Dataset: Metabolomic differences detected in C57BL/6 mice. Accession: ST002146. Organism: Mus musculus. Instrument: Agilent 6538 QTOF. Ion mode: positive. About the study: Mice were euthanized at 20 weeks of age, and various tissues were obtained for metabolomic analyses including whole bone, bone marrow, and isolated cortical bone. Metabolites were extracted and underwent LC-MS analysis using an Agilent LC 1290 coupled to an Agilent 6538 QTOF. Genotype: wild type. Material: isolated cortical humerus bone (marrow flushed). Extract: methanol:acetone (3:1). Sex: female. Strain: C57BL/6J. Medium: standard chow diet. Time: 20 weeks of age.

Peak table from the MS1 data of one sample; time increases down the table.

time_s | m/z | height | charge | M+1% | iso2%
404 | 721.579 | 4.4e3 | - | - | -
404 | 784.506 | 3.4e3 | - | - | -
404 | 744.545 | 3.4e3 | - | - | -
404 | 493.244 | 3.1e3 | - | - | -
404 | 590.801 | 2.9e3 | - | - | -
404 | 369.238 | 2.8e3 | - | - | -
404 | 465.335 | 2.6e3 | - | - | -
404 | 358.136 | 2.6e3 | - | - | -
404 | 853.417 | 2.5e3 | - | - | -
404 | 256.261 | 1.9e3 | - | - | -
404 | 369.746 | 1.8e3 | - | - | -
404 | 845.503 | 1.8e3 | - | - | -
405 | 675.534 | 3.6e3 | - | - | -
405 | 747.594 | 3.1e3 | - | - | -
405 | 143.958 | 2.1e3 | - | - | -
405 | 790.547 | 1.6e3 | - | - | -
405 | 240.235 | 1.5e3 | - | - | -
405 | 286.117 | 1.4e3 | - | - | -
406 | 308.102 | 6.3e3 | - | - | -
406 | 115.960 | 5.6e3 | - | - | -
406 | 378.241 | 3.1e3 | - | - | -
406 | 221.030 | 2.1e3 | - | - | -
406 | 158.959 | 1.7e3 | - | - | -
406 | 453.164 | 1.1e3 | - | - | -
408 | 278.074 | 6.6e3 | - | - | -
408 | 276.094 | 5.9e3 | - | - | -
409 | 602.336 | 2.4e3 | - | - | -
409 | 757.545 | 1.7e3 | - | - | -
409 | 470.812 | 1.5e3 | - | - | -
409 | 782.559 | 1.4e3 | - | - | -
410 | 571.352 | 3.3e3 | - | - | -
410 | 675.290 | 2.1e3 | - | - | -
410 | 383.161 | 2.1e3 | - | - | -
410 | 295.655 | 2.1e3 | - | - | -
410 | 216.918 | 1.3e3 | - | - | -
410 | 250.851 | 1.2e3 | - | - | -
410 | 295.147 | 1.2e3 | - | - | -
412 | 566.317 | 7.6e3 | - | - | -
412 | 141.953 | 5.4e3 | - | - | -
412 | 727.561 | 2.6e3 | - | - | -
412 | 182.958 | 2.3e3 | - | - | -
412 | 658.299 | 2.1e3 | - | - | -
412 | 172.952 | 1.6e3 | - | - | -
413 | 502.323 | 4.6e3 | - | - | -
413 | 116.951 | 3.5e3 | - | - | -
413 | 552.392 | 2.5e3 | - | - | -
413 | 151.126 | 2.0e3 | - | - | -
413 | 806.556 | 1.2e3 | - | - | -
414 | 311.628 | 4.3e3 | 2 | 40 | -
414 | 160.947 | 3.5e3 | - | - | -
414 | 622.249 | 2.6e3 | - | - | -
414 | 572.358 | 2.6e3 | - | - | -
414 | 531.240 | 2.1e3 | - | - | -
414 | 593.331 | 1.7e3 | - | - | -
414 | 594.340 | 1.3e3 | - | - | -
416 | 303.643 | 8.1e3 | - | - | -
416 | 601.850 | 4.6e3 | 2 | 62 | -
416 | 267.261 | 3.8e3 | - | - | -
416 | 117.957 | 2.8e3 | - | - | -
416 | 567.319 | 2.5e3 | - | - | -
416 | 312.630 | 2.4e3 | - | - | -
416 | 129.933 | 1.9e3 | - | - | -
416 | 648.273 | 1.7e3 | - | - | -
416 | 652.281 | 1.2e3 | - | - | -
417 | 289.646 | 8.2e3 | - | - | -
417 | 624.289 | 5.4e3 | - | - | -
417 | 614.336 | 5.1e3 | - | - | -
417 | 608.317 | 3.6e3 | - | - | -
417 | 273.667 | 3.4e3 | - | - | -
417 | 631.321 | 2.4e3 | - | - | -
417 | 311.162 | 2.2e3 | - | - | -
417 | 362.109 | 2.1e3 | - | - | -
417 | 161.106 | 1.9e3 | - | - | -
417 | 627.291 | 1.3e3 | - | - | -
419 | 280.649 | 5.7e3 | - | - | -
419 | 313.029 | 3.3e3 | - | - | -
419 | 590.446 | 3.2e3 | - | - | -
419 | 280.073 | 3.1e3 | - | - | -
419 | 487.269 | 2.8e3 | - | - | -
419 | 125.964 | 2.7e3 | - | - | -
419 | 290.143 | 2.4e3 | - | - | -
419 | 268.268 | 2.2e3 | - | - | -
419 | 425.303 | 1.5e3 | - | - | -
419 | 339.195 | 1.3e3 | - | - | -
420 | 203.145 | 3.9e3 | - | - | -
420 | 255.999 | 2.6e3 | - | - | -
420 | 1041.678 | 2.5e3 | 1 | 94 | -
420 | 310.028 | 2.4e3 | - | - | -
420 | 288.635 | 1.6e3 | - | - | -
420 | 213.861 | 1.6e3 | - | - | -
420 | 130.958 | 1.4e3 | - | - | -
420 | 1019.688 | 1.4e3 | - | - | -
420 | 176.141 | 1.3e3 | - | - | -
420 | 323.221 | 1.2e3 | - | - | -
421 | 111.513 | 8.8e3 | - | - | -
421 | 1013.641 | 8.4e3 | - | - | -
421 | 237.987 | 7.6e3 | - | - | -
421 | 275.626 | 6.2e3 | 2 | 25 | -
421 | 316.021 | 6.0e3 | - | - | -
421 | 459.241 | 4.8e3 | - | - | -
